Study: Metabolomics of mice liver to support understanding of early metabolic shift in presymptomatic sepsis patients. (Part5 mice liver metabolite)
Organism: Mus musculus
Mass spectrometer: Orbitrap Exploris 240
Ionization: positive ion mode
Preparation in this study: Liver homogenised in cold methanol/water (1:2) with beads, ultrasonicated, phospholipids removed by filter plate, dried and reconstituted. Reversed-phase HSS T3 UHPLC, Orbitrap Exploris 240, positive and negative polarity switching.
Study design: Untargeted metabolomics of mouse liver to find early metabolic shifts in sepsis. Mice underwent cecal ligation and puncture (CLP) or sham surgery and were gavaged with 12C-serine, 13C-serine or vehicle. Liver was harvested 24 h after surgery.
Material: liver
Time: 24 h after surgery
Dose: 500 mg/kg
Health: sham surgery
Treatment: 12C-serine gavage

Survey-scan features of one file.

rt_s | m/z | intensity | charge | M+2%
545 | 392.281 | 6.5e5 | - | -
545 | 397.236 | 6.3e5 | - | -
545 | 357.244 | 5.6e5 | - | -
545 | 406.297 | 4.2e5 | - | -
545 | 375.255 | 3.5e5 | - | -
545 | 411.253 | 1.9e5 | - | -
546 | 203.080 | 1.9e5 | - | -
547 | 485.811 | 8.6e5 | - | -
547 | 786.805 | 2.6e5 | - | -
547 | 784.258 | 2.4e5 | - | -
547 | 793.702 | 2.1e5 | - | -
547 | 321.167 | 7.0e5 | - | -
548 | 200.201 | 1.2e6 | - | -
548 | 675.463 | 5.2e5 | - | -
548 | 297.082 | 4.1e5 | - | -
548 | 887.538 | 2.8e5 | - | -
548 | 592.129 | 2.2e5 | - | -
548 | 790.480 | 2.1e5 | - | -
548 | 163.112 | 2.1e5 | - | -
548 | 749.293 | 2.1e5 | - | -
549 | 416.367 | 1.5e6 | 1 | -
549 | 421.323 | 4.0e5 | - | -
549 | 363.320 | 3.9e5 | - | -
549 | 710.233 | 2.6e5 | - | -
549 | 145.967 | 1.9e5 | - | -
550 | 742.824 | 3.4e5 | - | -
550 | 705.783 | 2.8e5 | - | -
550 | 709.033 | 2.3e5 | - | -
551 | 746.826 | 8.2e5 | - | -
551 | 247.227 | 7.7e5 | - | -
551 | 710.533 | 3.0e5 | - | -
551 | 945.105 | 2.3e5 | - | -
551 | 167.091 | 2.2e5 | - | -
551 | 709.385 | 1.3e6 | - | -
551 | 421.223 | 1.2e6 | - | -
551 | 423.241 | 5.6e5 | - | -
551 | 742.718 | 4.7e5 | - | -
551 | 837.506 | 3.9e5 | - | -
551 | 886.040 | 3.7e5 | - | -
551 | 467.205 | 3.1e5 | - | -
